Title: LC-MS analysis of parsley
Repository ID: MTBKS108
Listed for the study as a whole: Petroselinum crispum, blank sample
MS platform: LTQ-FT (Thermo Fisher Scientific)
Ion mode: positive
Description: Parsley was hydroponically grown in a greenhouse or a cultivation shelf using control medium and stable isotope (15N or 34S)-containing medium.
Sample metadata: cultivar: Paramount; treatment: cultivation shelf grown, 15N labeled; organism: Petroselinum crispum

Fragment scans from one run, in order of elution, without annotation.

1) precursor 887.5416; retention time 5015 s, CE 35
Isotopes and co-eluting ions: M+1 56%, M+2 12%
455.2976[1.00] 563.6394[0.27] 844.1652[0.19]
869.4020[0.16] 870.5609[0.15] 668.4158[0.14]
649.2384[0.14] 856.3764[0.14] 313.1866[0.13]
493.5703[0.11]

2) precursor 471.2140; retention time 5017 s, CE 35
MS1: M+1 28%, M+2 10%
307.1645[1.00] 430.0641[0.11] 453.4809[0.10]
359.2404[0.05] 217.8207[0.05] 452.7195[0.04]
337.3027[0.04] 451.9183[0.03] 290.2225[0.02]
447.6893[0.02]

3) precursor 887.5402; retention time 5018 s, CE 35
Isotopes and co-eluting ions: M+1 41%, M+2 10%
455.2042[1.00] 869.7159[0.65] 825.3528[0.57]
732.8194[0.27] 858.2330[0.25] 856.6852[0.24]
714.8625[0.22] 687.1830[0.22] 393.3022[0.21]
761.5298[0.19]

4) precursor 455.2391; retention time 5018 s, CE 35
437.2206[1.00] 313.3500[0.72] 291.2605[0.10]
393.1895[0.05]

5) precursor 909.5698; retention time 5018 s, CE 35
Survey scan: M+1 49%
455.3951[1.00] 313.3741[0.35] 437.0934[0.27]
454.1735[0.19] 891.7240[0.17] 454.7881[0.16]
681.2764[0.11] 393.0937[0.09] 848.6501[0.09]
516.3035[0.06]

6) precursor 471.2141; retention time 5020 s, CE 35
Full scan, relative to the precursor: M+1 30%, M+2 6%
307.2307[1.00] 430.2009[0.15] 453.2547[0.10]
217.8332[0.08] 359.2479[0.08] 452.3260[0.07]
337.3152[0.05] 176.8801[0.04] 411.3223[0.03]
447.2834[0.03]

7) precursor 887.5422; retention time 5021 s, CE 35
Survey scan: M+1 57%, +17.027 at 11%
825.6378[1.00] 869.6487[0.94] 868.9464[0.78]
865.0994[0.77] 454.8954[0.57] 799.3758[0.51]
824.5668[0.39] 810.1216[0.39] 848.7133[0.34]
579.4553[0.32]

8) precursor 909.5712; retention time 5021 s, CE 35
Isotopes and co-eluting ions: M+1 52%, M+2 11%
455.2728[1.00] 313.3596[0.36] 454.2403[0.32]
437.3473[0.19] 890.4614[0.08] 891.1739[0.07]
436.3780[0.05] 892.5910[0.05] 891.8310[0.04]
393.2710[0.04]

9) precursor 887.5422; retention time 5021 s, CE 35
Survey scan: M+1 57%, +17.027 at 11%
455.3146[1.00] 753.3524[0.86] 725.6296[0.58]
870.1393[0.50] 825.6924[0.39] 313.3863[0.38]
633.4472[0.34] 437.4310[0.33] 816.5936[0.31]
870.7443[0.28]

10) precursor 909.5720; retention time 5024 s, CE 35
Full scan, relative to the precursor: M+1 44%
455.0887[1.00] 313.3118[0.23] 437.1613[0.11]
890.2816[0.05] 631.4487[0.03] 891.2228[0.03]
681.2000[0.03] 846.2719[0.02] 393.3188[0.02]
351.2401[0.02]

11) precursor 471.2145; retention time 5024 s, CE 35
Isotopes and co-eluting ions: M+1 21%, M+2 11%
307.1922[1.00] 430.0416[0.35] 218.0145[0.18]
453.3246[0.15] 452.3929[0.10] 359.3487[0.10]
435.3431[0.07] 176.9457[0.06] 233.1193[0.06]
299.3476[0.06]

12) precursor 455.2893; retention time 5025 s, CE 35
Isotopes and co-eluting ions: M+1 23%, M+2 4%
439.3596[1.00] 438.3556[0.69] 314.3235[0.52]
313.3146[0.30] 292.2825[0.14] 437.2612[0.08]
291.2165[0.06] 293.3103[0.04] 410.9906[0.03]
394.2605[0.02]

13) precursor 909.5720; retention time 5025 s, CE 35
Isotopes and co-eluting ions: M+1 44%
455.1763[1.00] 313.3710[0.22] 437.2603[0.17]
681.2388[0.02] 393.1927[0.02] 631.3071[0.01]
456.2607[0.01] 846.7939[0.01] 314.3824[0.01]

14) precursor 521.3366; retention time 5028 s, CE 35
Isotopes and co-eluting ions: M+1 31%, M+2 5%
503.4138[1.00] 185.0690[0.29] 184.2059[0.01]

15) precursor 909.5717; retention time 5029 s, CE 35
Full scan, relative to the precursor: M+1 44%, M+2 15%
455.1975[1.00] 313.2560[0.22] 437.2258[0.19]
393.2175[0.02] 456.3336[0.02] 891.7338[0.02]
681.5007[0.02] 892.5621[0.02] 847.1524[0.01]
891.0987[0.01]

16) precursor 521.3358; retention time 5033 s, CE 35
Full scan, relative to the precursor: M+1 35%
503.4551[1.00] 185.0614[0.33]

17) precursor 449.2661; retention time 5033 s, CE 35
337.3684[1.00] 431.3856[0.43] 430.7664[0.17]
169.0175[0.08] 263.2987[0.07] 245.2182[0.05]
413.0497[0.04] 391.3711[0.03] 187.0462[0.03]
375.2823[0.03]

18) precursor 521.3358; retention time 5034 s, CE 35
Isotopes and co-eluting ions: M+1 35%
503.4153[1.00] 504.4168[0.74] 185.0124[0.46]
185.9875[0.06] 337.2048[0.03] 513.3652[0.01]

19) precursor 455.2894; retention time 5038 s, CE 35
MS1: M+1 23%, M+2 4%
437.2403[1.00] 313.2830[0.63] 393.2273[0.04]
291.2736[0.03] 314.1234[0.01]

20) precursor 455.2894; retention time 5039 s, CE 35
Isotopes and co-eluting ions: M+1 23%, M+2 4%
437.1998[1.00] 313.3627[0.47] 438.2684[0.04]
291.2243[0.04] 393.2138[0.03]

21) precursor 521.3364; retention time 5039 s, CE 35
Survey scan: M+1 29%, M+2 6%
503.3749[1.00] 185.0324[0.35] 504.1678[0.01]

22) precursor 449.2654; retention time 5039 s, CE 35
337.3150[1.00] 431.2596[0.48] 169.0031[0.06]
263.2548[0.06] 245.2113[0.05] 413.3035[0.03]
186.9429[0.03] 351.3143[0.02] 391.3354[0.02]
389.2218[0.02]

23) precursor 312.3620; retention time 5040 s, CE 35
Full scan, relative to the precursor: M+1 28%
294.1428[1.00] 284.1472[0.40] 270.8509[0.39]
182.0483[0.23] 129.8753[0.19] 216.0658[0.15]
254.2584[0.13] 115.9115[0.11] 143.9842[0.11]
133.1204[0.10]

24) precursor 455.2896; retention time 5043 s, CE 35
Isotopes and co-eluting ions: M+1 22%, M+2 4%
437.1715[1.00] 313.2977[0.62] 393.2905[0.05]
291.2659[0.03] 283.3237[0.02]

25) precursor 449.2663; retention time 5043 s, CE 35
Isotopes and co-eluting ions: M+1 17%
337.2877[1.00] 431.1913[0.54] 169.0811[0.10]
263.1640[0.06] 245.2770[0.03] 391.3161[0.03]
413.4149[0.03] 187.0652[0.02] 389.3074[0.02]
221.2584[0.02]

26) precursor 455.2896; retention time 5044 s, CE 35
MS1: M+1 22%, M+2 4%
437.2533[1.00] 313.3356[0.50] 438.2195[0.40]
314.3376[0.24] 291.2183[0.07] 393.1931[0.03]
394.1712[0.02] 412.4507[0.01] 292.2922[0.01]

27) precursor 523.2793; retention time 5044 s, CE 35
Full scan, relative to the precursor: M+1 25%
337.3472[1.00] 504.5435[0.15] 505.3810[0.09]
185.1275[0.04] 338.2988[0.02] 351.3091[0.02]
417.1940[0.01]

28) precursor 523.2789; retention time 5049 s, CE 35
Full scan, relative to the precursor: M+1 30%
337.3159[1.00] 504.4211[0.13] 505.2921[0.12]
185.0138[0.03] 351.3340[0.01]

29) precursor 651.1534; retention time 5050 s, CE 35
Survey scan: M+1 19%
271.0772[1.00] 519.1810[0.61] 509.4780[0.13]
433.1350[0.06] 632.4329[0.05] 475.1588[0.05]
565.4095[0.04] 313.2507[0.03] 633.7283[0.03]
633.1218[0.03]

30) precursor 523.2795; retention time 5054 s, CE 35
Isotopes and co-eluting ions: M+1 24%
337.2913[1.00] 504.5045[0.10] 505.3112[0.10]
184.9977[0.02] 338.2844[0.01]

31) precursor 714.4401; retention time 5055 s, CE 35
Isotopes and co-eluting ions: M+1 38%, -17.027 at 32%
695.7106[1.00] 668.0658[0.90] 679.3587[0.49]
551.9692[0.40] 655.8721[0.36] 696.6472[0.35]
520.4493[0.31] 640.3980[0.30] 647.4357[0.28]
335.4056[0.28]

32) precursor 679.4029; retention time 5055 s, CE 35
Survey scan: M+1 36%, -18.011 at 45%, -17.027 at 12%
519.4601[1.00] 661.5606[0.63] 660.7763[0.50]
337.3390[0.16] 537.4966[0.13] 239.1726[0.13]
517.5312[0.11] 605.7578[0.09] 601.2365[0.09]
619.5498[0.09]

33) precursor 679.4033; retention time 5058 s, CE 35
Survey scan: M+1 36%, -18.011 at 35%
661.4739[1.00] 519.5837[0.96] 660.3981[0.44]
537.4758[0.27] 517.3322[0.17] 239.2631[0.11]
601.4407[0.10] 257.2127[0.10] 600.4780[0.08]
643.4085[0.08]

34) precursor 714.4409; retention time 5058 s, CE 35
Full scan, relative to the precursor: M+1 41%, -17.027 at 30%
696.4630[1.00] 695.5182[0.68] 697.3712[0.58]
452.3001[0.50] 605.3829[0.39] 554.5001[0.38]
626.0583[0.36] 499.3018[0.32] 405.4677[0.31]
576.4822[0.29]

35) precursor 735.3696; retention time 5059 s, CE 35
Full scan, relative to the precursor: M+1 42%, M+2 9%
716.6616[1.00] 717.4559[0.97] 507.1653[0.97]
691.6065[0.93] 642.5510[0.81] 703.5665[0.54]
689.4615[0.36] 493.0140[0.34] 698.6374[0.34]
601.6044[0.33]

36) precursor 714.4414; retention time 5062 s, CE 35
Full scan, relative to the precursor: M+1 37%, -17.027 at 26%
695.4880[1.00] 696.5536[0.72] 661.4987[0.62]
385.4161[0.46] 683.5471[0.44] 682.7692[0.42]
574.7892[0.38] 693.0864[0.37] 643.7177[0.37]
697.1823[0.35]

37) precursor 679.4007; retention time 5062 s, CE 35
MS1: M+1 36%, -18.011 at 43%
519.4686[1.00] 661.4813[0.62] 660.6116[0.29]
537.2100[0.16] 337.4067[0.15] 517.4091[0.08]
239.2498[0.07] 629.4244[0.06] 257.3105[0.06]
619.3957[0.06]

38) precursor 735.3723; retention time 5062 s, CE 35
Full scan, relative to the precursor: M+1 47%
716.7532[1.00] 507.2615[0.86] 717.5219[0.75]
689.1237[0.30] 485.4227[0.29] 599.5351[0.24]
622.4510[0.22] 600.5510[0.21] 569.3183[0.20]
677.0737[0.18]

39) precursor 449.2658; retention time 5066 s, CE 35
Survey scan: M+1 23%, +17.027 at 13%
337.2977[1.00] 431.0807[0.47] 169.0516[0.08]
245.3105[0.04] 263.2912[0.03] 186.8710[0.02]
377.2498[0.02] 277.3246[0.02] 319.2495[0.02]
431.8330[0.02]

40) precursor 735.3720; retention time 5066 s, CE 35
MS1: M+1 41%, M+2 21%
717.5156[1.00] 642.5964[0.36] 716.6059[0.31]
507.3192[0.30] 691.4683[0.24] 703.5392[0.19]
633.0297[0.18] 661.5240[0.16] 543.7756[0.13]
472.9131[0.13]

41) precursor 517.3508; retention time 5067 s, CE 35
499.4023[1.00] 211.1696[0.39] 193.1201[0.30]
407.4052[0.16] 175.0434[0.09] 267.2631[0.08]
327.2143[0.07] 481.4467[0.07] 353.3028[0.06]
443.4804[0.06]

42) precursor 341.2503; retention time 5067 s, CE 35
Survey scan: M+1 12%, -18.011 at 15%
323.2574[1.00] 247.2345[0.08] 135.1322[0.06]
121.0914[0.06] 217.1572[0.04] 243.1419[0.04]
149.0829[0.04] 245.2045[0.04] 231.1994[0.03]
305.2872[0.03]

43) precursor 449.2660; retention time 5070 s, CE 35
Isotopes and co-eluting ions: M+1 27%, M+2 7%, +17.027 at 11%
337.3849[1.00] 431.2745[0.39] 168.9477[0.09]
245.2942[0.06] 391.2524[0.03] 267.1689[0.02]
277.2380[0.02] 421.3366[0.01] 440.0594[0.01]
186.9594[0.01]

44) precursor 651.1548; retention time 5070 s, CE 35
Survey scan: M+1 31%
271.2016[1.00] 519.1669[0.68] 565.0700[0.08]
633.4623[0.07] 433.2585[0.06] 475.1794[0.03]
632.3824[0.03] 509.3940[0.02] 501.1359[0.01]
403.2202[0.01]

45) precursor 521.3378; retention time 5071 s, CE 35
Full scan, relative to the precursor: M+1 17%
503.4514[1.00] 185.0468[0.34] 502.8234[0.13]
461.4772[0.02] 282.9657[0.01] 504.1895[0.01]
379.3879[0.01]

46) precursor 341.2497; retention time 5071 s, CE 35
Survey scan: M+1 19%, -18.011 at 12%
323.2384[1.00] 247.2160[0.08] 135.0935[0.07]
243.2174[0.05] 121.0602[0.05] 217.0553[0.05]
231.1410[0.04] 149.1239[0.03] 305.2950[0.03]
245.1888[0.03]

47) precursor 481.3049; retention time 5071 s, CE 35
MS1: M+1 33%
339.3368[1.00] 463.4483[0.06] 309.3463[0.02]

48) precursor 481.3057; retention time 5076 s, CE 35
339.3119[1.00] 463.3410[0.06] 421.2978[0.01]

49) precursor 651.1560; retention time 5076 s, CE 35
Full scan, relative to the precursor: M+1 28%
271.0778[1.00] 519.1503[0.63] 632.6003[0.06]
633.6437[0.06] 433.1229[0.05] 565.1000[0.05]
475.2215[0.04] 607.4153[0.03] 403.0845[0.02]
501.0766[0.02]

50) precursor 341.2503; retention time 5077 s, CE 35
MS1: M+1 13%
323.2061[1.00] 247.2685[0.07] 135.0467[0.07]
217.0945[0.06] 149.1091[0.05] 121.0993[0.04]
231.2379[0.04] 243.2196[0.03] 305.3560[0.02]
259.0948[0.02]

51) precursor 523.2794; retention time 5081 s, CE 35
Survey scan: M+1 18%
337.2861[1.00] 505.2535[0.21] 504.3787[0.14]
185.0062[0.04] 338.1491[0.02] 351.0333[0.01]
407.4137[0.01]

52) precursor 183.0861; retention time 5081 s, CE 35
164.9537[1.00] 146.9726[0.62] 128.9102[0.11]
141.9914[0.08] 123.0869[0.05] 68.9212[0.04]
110.9963[0.03] 155.0087[0.03] 99.0112[0.03]
141.0933[0.02]

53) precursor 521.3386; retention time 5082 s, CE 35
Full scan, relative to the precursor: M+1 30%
503.4472[1.00] 185.0961[0.39] 505.0900[0.02]
301.2106[0.02] 463.3521[0.02] 379.2903[0.01]
421.3064[0.01] 433.3961[0.01] 373.3184[0.01]
512.2045[0.01]

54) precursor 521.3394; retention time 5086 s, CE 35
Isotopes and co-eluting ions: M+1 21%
503.3732[1.00] 185.1333[0.29] 463.5181[0.02]
485.5674[0.02] 379.4263[0.02] 183.9755[0.01]
406.9948[0.01]

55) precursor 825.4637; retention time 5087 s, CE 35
806.6950[1.00] 683.7363[0.39] 807.5724[0.34]
781.8308[0.32] 501.2809[0.30] 793.1152[0.26]
730.4468[0.26] 762.3950[0.24] 594.8694[0.24]
543.0386[0.23]

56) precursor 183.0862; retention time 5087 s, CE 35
164.9890[1.00] 146.9841[0.61] 128.9335[0.11]
141.9498[0.06] 68.9251[0.03] 98.9277[0.03]
111.0239[0.03] 123.0490[0.02] 155.0340[0.02]
141.0758[0.02]

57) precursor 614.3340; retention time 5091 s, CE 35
595.5488[1.00] 596.4680[0.65] 556.2400[0.47]
543.3641[0.37] 569.1852[0.35] 567.3101[0.30]
577.6933[0.30] 441.7183[0.27] 597.6083[0.25]
466.1341[0.24]

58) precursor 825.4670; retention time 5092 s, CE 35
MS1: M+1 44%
806.5953[1.00] 807.4552[0.61] 568.3844[0.47]
657.6794[0.43] 794.4404[0.39] 599.4916[0.38]
766.7905[0.36] 693.2864[0.34] 598.1887[0.31]
686.9778[0.29]

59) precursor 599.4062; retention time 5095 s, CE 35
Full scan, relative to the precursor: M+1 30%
581.5886[1.00] 507.4896[0.97] 221.1602[0.44]
563.3677[0.19] 580.6113[0.18] 349.3100[0.18]
373.2968[0.16] 391.4517[0.16] 489.5425[0.13]
299.2927[0.12]

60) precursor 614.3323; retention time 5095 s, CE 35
596.4273[1.00] 595.4152[0.77] 597.5524[0.38]
578.6547[0.31] 584.9302[0.24] 577.5707[0.24]
405.4485[0.21] 567.7635[0.20] 441.2110[0.17]
553.7287[0.16]

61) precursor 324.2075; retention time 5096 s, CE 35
268.1223[1.00] 212.0143[0.04]

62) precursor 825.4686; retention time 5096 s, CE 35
807.5486[1.00] 663.3547[0.43] 779.5407[0.38]
599.6353[0.36] 683.4193[0.31] 589.5914[0.30]
653.3616[0.27] 793.4736[0.26] 445.0402[0.25]
637.0182[0.24]

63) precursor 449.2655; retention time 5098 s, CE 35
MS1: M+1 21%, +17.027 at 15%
337.3438[1.00] 431.0841[0.47] 169.0024[0.08]
245.1714[0.05] 263.1960[0.04] 187.0540[0.03]
391.3274[0.02] 413.1288[0.02] 267.1612[0.02]
431.8253[0.02]

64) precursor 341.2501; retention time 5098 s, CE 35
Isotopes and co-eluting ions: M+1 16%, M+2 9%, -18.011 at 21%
323.2458[1.00] 247.2548[0.08] 135.0528[0.06]
217.0611[0.04] 231.1531[0.04] 120.9491[0.04]
299.2973[0.03] 149.0335[0.03] 245.2100[0.03]
243.1991[0.03]

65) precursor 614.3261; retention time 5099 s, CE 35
595.5720[1.00] 596.4941[0.52] 554.2763[0.26]
542.5516[0.20] 441.6977[0.14] 485.2598[0.14]
488.3210[0.14] 541.5437[0.13] 555.4055[0.12]
352.1140[0.12]

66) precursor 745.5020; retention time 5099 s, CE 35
727.6304[1.00] 450.3804[0.93] 467.3680[0.54]
449.2883[0.50] 726.7501[0.49] 408.4268[0.45]
709.5139[0.37] 394.3811[0.34] 728.5851[0.25]
451.2911[0.25]

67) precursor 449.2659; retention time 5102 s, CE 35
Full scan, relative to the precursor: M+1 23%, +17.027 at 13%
337.3062[1.00] 431.1737[0.40] 169.0005[0.07]
263.2031[0.07] 430.4613[0.07] 245.1431[0.06]
413.2840[0.03] 267.0662[0.02] 187.0799[0.01]
432.0568[0.01]

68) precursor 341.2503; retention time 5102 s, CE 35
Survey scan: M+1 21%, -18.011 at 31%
323.2319[1.00] 247.1569[0.09] 135.0338[0.06]
121.0899[0.06] 245.1927[0.04] 149.0896[0.04]
305.1851[0.03] 231.2467[0.03] 299.3536[0.03]
156.9609[0.02]

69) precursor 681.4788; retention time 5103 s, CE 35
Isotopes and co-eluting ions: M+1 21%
301.0872[1.00] 549.2195[0.43] 663.5202[0.22]
286.1572[0.09] 662.6526[0.06] 555.3947[0.06]
467.3959[0.05] 525.5739[0.05] 623.6646[0.04]
539.5774[0.04]

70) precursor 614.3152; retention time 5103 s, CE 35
595.4944[1.00] 596.5067[0.62] 553.5370[0.23]
359.4016[0.12] 567.6506[0.12] 597.3238[0.12]
441.2386[0.12] 431.5021[0.11] 367.3828[0.11]
570.7445[0.10]

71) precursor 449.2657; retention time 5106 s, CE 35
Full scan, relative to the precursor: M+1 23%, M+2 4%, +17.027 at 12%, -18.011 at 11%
337.2992[1.00] 431.0840[0.43] 168.9847[0.08]
245.2292[0.07] 263.2490[0.05] 412.9936[0.02]
319.1763[0.02] 287.2977[0.02] 266.9774[0.02]
282.9626[0.01]

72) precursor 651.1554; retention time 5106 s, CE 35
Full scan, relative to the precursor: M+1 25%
271.1770[1.00] 519.1456[0.65] 632.4981[0.05]
633.5191[0.05] 433.1276[0.04] 565.2333[0.04]
475.2927[0.03] 403.1154[0.02] 313.2900[0.02]
501.1837[0.02]

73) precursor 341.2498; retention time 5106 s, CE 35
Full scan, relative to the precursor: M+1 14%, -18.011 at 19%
323.2852[1.00] 247.2416[0.08] 135.1215[0.07]
120.9849[0.04] 149.1528[0.04] 231.1747[0.04]
245.1794[0.03] 305.3280[0.03] 217.1297[0.02]
299.1487[0.02]

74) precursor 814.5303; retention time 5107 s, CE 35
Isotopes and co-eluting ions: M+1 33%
505.4626[1.00] 796.4268[0.75] 787.5737[0.69]
523.4044[0.67] 626.2632[0.62] 778.5612[0.59]
535.2778[0.56] 766.2699[0.54] 768.2325[0.48]
634.1328[0.43]

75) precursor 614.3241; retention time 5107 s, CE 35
596.5262[1.00] 595.4966[0.87] 555.5862[0.18]
553.7017[0.18] 521.5420[0.17] 577.3001[0.16]
367.3886[0.16] 295.2021[0.16] 602.3084[0.15]
353.2654[0.15]

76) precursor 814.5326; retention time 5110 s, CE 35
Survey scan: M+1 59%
796.1505[1.00] 734.7310[0.49] 796.9669[0.44]
505.4846[0.37] 626.8672[0.35] 617.4285[0.34]
487.5488[0.32] 414.7460[0.30] 515.2125[0.25]
684.4781[0.22]

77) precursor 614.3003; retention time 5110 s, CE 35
595.5961[1.00] 596.6598[0.73] 581.5876[0.40]
553.3907[0.36] 539.3052[0.20] 597.6140[0.18]
409.2027[0.17] 567.6196[0.17] 554.5455[0.16]
389.2847[0.15]

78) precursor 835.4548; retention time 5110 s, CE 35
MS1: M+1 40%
817.5890[1.00] 816.6871[0.59] 767.8367[0.43]
507.4313[0.40] 585.3152[0.39] 569.6902[0.38]
790.7214[0.32] 807.7692[0.32] 694.5417[0.30]
720.9419[0.28]

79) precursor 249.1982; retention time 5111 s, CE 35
122.9987[1.00] 104.9809[0.45] 173.1665[0.04]
231.2155[0.03] 115.0221[0.02] 109.0525[0.01]
207.2416[0.01] 233.9334[0.01] 203.1148[0.01]

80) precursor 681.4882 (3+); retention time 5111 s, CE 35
301.1610[1.00] 549.2166[0.43] 662.8844[0.20]
663.5591[0.16] 499.4160[0.05] 631.0925[0.05]
286.0977[0.04] 595.0797[0.04] 603.5704[0.04]
649.6484[0.04]

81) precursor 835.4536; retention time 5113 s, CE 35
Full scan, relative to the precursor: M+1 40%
817.1325[1.00] 788.9387[0.55] 498.4527[0.54]
799.4844[0.41] 507.3466[0.41] 585.2013[0.38]
765.0161[0.34] 491.1577[0.29] 497.6649[0.27]
749.7380[0.26]

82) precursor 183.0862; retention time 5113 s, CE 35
164.9940[1.00] 146.9362[0.62] 128.9256[0.10]
141.9148[0.07] 68.9793[0.05] 122.9637[0.04]
99.0375[0.03] 110.9810[0.03] 154.9304[0.03]
137.1085[0.02]

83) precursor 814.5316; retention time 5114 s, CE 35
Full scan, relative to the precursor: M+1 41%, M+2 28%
795.9412[1.00] 786.1960[0.58] 732.8604[0.51]
701.5858[0.44] 767.9927[0.41] 797.1130[0.39]
332.0867[0.39] 596.5905[0.31] 736.9017[0.30]
661.3174[0.30]

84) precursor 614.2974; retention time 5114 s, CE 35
595.5244[1.00] 596.5040[0.67] 577.3415[0.40]
551.4125[0.24] 321.2207[0.21] 597.4094[0.21]
564.4415[0.19] 467.3161[0.18] 323.2169[0.18]
423.5110[0.16]

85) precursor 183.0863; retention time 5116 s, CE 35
164.9680[1.00] 147.0398[0.61] 129.0088[0.13]
141.9061[0.08] 123.0913[0.04] 69.0423[0.04]
98.9397[0.03] 111.0175[0.03] 155.0951[0.02]
137.0203[0.02]

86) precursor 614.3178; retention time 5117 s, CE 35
595.4947[1.00] 596.4460[0.70] 570.6536[0.28]
581.6907[0.22] 597.4962[0.18] 553.4182[0.16]
568.5002[0.16] 521.7953[0.14] 480.3673[0.13]
443.3270[0.13]

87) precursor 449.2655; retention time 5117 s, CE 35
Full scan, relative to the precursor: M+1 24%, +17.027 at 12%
338.3502[1.00] 337.3506[0.97] 432.2552[0.65]
431.2486[0.56] 168.8689[0.18] 391.2535[0.12]
392.4600[0.10] 433.4250[0.09] 263.3040[0.09]
405.4197[0.08]

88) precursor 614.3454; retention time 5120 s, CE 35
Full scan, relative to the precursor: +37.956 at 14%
596.6400[1.00] 595.5402[0.77] 551.4632[0.29]
579.1356[0.24] 554.6459[0.23] 525.6741[0.21]
553.5004[0.21] 568.5618[0.21] 569.6079[0.21]
578.3463[0.19]

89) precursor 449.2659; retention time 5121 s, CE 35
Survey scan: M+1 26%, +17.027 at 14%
338.4177[1.00] 432.2787[0.67] 337.3092[0.51]
431.3324[0.26] 169.0841[0.09] 391.4462[0.07]
390.3552[0.06] 421.8753[0.05] 316.0782[0.05]
433.3900[0.04]

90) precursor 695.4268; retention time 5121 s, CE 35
553.5078[1.00] 337.3973[0.54] 517.4578[0.33]
535.3989[0.29] 477.4070[0.19] 465.4180[0.17]
676.9262[0.16] 677.6729[0.12] 255.1482[0.10]
273.1887[0.07]

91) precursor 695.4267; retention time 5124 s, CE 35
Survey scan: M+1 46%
553.4320[1.00] 337.2604[0.36] 535.4561[0.35]
517.4462[0.22] 477.4487[0.19] 465.4335[0.14]
677.4143[0.12] 255.1221[0.08] 273.2968[0.06]
554.6307[0.06]

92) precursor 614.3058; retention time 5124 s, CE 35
595.3521[1.00] 596.1834[0.67] 579.0600[0.32]
553.6773[0.24] 597.1126[0.23] 567.3939[0.20]
586.4216[0.20] 554.4499[0.19] 597.7684[0.18]
573.1136[0.16]

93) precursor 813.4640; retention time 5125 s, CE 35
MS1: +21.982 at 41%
795.1138[1.00] 651.4559[0.69] 796.0411[0.48]
767.5695[0.37] 769.7659[0.25] 542.2333[0.25]
613.7100[0.21] 531.3455[0.17] 757.3920[0.16]
551.2981[0.16]

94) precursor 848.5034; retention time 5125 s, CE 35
829.6148[1.00] 830.3103[0.79] 689.6871[0.62]
816.6891[0.62] 633.5333[0.53] 804.4993[0.43]
566.5707[0.35] 812.4426[0.34] 775.5873[0.33]
492.2618[0.32]

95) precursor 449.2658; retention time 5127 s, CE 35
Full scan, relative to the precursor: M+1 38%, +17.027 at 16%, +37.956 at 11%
337.3886[1.00] 431.2968[0.44] 168.9385[0.07]
263.2554[0.05] 403.2315[0.03] 417.3919[0.03]
377.2400[0.02] 277.0573[0.02] 389.2292[0.02]
287.0897[0.02]

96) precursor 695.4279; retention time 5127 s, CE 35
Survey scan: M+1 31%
553.4905[1.00] 337.3707[0.49] 535.4711[0.30]
517.5648[0.23] 477.4423[0.17] 677.5425[0.16]
465.3378[0.13] 273.1151[0.11] 239.1846[0.07]
255.2407[0.07]

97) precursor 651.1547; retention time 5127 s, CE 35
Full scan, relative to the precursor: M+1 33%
271.1631[1.00] 519.1614[0.63] 565.2581[0.06]
632.6507[0.06] 433.1044[0.05] 633.6029[0.05]
475.0984[0.02] 403.1612[0.02] 227.2192[0.01]
313.2454[0.01]

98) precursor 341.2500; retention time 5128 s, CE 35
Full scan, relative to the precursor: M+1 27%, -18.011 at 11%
323.2457[1.00] 247.2163[0.09] 135.0241[0.07]
231.2030[0.05] 121.1225[0.04] 305.2325[0.04]
149.0979[0.03] 299.3267[0.03] 173.0815[0.03]
245.2090[0.03]

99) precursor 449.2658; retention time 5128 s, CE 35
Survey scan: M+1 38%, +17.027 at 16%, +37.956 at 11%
338.3911[1.00] 337.3948[0.76] 432.2725[0.58]
431.2972[0.47] 168.9485[0.20] 391.3163[0.13]
245.0142[0.10] 263.3128[0.07] 407.0408[0.06]
389.0958[0.05]

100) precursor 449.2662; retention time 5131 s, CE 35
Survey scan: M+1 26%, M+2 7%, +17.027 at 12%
337.3226[1.00] 431.3199[0.43] 430.6612[0.15]
169.0765[0.06] 263.2472[0.05] 245.2844[0.04]
413.2569[0.03] 403.1933[0.03] 389.0762[0.02]
391.2865[0.02]

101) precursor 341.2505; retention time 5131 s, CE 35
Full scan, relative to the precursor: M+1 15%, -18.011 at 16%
323.3410[1.00] 247.3137[0.09] 135.0507[0.07]
121.0748[0.06] 231.1688[0.05] 299.2362[0.05]
305.2796[0.04] 245.1898[0.03] 149.0416[0.03]
157.1023[0.02]

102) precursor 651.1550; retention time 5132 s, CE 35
271.1696[1.00] 519.1707[0.64] 433.0229[0.06]
565.0614[0.05] 633.2669[0.04] 632.5434[0.02]
403.2077[0.02] 475.1689[0.02] 501.2413[0.01]
313.1014[0.01]

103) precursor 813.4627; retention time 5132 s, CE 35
795.5411[1.00] 794.6548[0.27] 781.4691[0.21]
533.5162[0.21] 505.4695[0.20] 810.4747[0.19]
471.3727[0.19] 777.8803[0.18] 767.0706[0.18]
548.3033[0.16]

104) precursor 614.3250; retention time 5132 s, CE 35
596.4088[1.00] 595.5196[0.89] 569.2881[0.26]
418.3758[0.25] 379.2903[0.18] 597.3139[0.17]
435.7409[0.16] 553.0526[0.15] 554.5915[0.15]
551.8627[0.15]

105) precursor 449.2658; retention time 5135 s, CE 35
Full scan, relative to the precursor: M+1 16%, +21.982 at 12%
337.3597[1.00] 431.2605[0.59] 168.9783[0.11]
263.3281[0.09] 430.4026[0.08] 389.2376[0.05]
245.1834[0.05] 413.1681[0.03] 403.1844[0.02]
391.3350[0.02]

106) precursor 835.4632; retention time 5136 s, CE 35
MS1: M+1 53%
817.3726[1.00] 660.4936[0.86] 816.3130[0.70]
507.4217[0.69] 585.3545[0.50] 555.4495[0.47]
762.1281[0.45] 788.7593[0.40] 817.9825[0.36]
635.1011[0.33]

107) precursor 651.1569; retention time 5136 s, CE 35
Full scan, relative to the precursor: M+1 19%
271.0775[1.00] 519.1532[0.57] 565.0801[0.06]
433.1780[0.05] 632.7759[0.03] 633.6176[0.03]
475.2153[0.03] 403.1796[0.03] 501.2950[0.02]
607.1403[0.02]

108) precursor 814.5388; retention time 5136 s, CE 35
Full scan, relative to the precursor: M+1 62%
796.5983[1.00] 505.1627[0.90] 522.6347[0.50]
551.3603[0.48] 705.6246[0.47] 754.6365[0.46]
549.2061[0.42] 586.8998[0.41] 691.3212[0.38]
671.9839[0.35]

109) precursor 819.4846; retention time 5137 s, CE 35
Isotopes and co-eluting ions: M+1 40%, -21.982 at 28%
491.3895[1.00] 569.4039[0.46] 351.3145[0.12]
492.3076[0.04] 657.5916[0.03] 801.7197[0.02]
675.6722[0.02] 662.6637[0.02] 536.5161[0.01]
676.7856[0.01]

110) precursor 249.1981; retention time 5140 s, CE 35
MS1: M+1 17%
122.9942[1.00] 104.9859[0.47] 172.9469[0.01]

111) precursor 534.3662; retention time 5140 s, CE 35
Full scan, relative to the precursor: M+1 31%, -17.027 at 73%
499.3892[1.00] 516.6945[0.79] 355.0739[0.43]
498.7264[0.20] 442.7591[0.17] 423.1948[0.17]
515.8991[0.15] 431.3480[0.13] 475.4911[0.10]
512.4316[0.08]

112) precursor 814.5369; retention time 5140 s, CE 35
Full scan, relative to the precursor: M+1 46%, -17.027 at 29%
551.3575[1.00] 796.8409[0.96] 523.3133[0.92]
505.4650[0.80] 680.1747[0.68] 243.7906[0.60]
643.1900[0.56] 778.2917[0.53] 521.4791[0.53]
796.1890[0.48]

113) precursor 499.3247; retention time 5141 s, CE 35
337.3015[1.00] 481.3806[0.54] 445.4723[0.32]
463.3773[0.29] 353.3354[0.17] 371.3325[0.16]
263.2575[0.15] 245.2591[0.12] 317.3878[0.11]
329.2202[0.07]

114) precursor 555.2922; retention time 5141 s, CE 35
537.5618[1.00] 536.6896[0.25] 519.4697[0.19]
538.2844[0.08] 509.3231[0.08] 495.2438[0.08]
339.3110[0.07] 441.3207[0.07] 393.7474[0.06]
281.3443[0.06]

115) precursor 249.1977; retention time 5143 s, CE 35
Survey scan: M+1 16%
122.9899[1.00] 104.9746[0.45]

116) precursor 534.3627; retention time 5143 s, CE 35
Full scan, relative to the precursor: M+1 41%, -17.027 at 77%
499.4809[1.00] 355.1910[0.92] 516.4044[0.81]
517.2745[0.26] 515.6136[0.24] 498.8067[0.19]
460.5233[0.18] 470.3339[0.18] 511.4813[0.17]
377.2243[0.15]

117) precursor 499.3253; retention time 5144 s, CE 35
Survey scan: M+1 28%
337.3176[1.00] 481.3524[0.54] 445.4073[0.34]
463.3738[0.22] 371.3080[0.19] 263.3250[0.13]
335.2832[0.12] 353.2821[0.11] 389.3883[0.11]
245.2698[0.11]

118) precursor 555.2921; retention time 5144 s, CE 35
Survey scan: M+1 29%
537.4993[1.00] 536.4642[0.19] 425.3518[0.11]
275.1316[0.10] 519.2889[0.08] 395.2380[0.07]
495.4725[0.07] 383.0778[0.07] 379.2224[0.06]
365.3100[0.06]
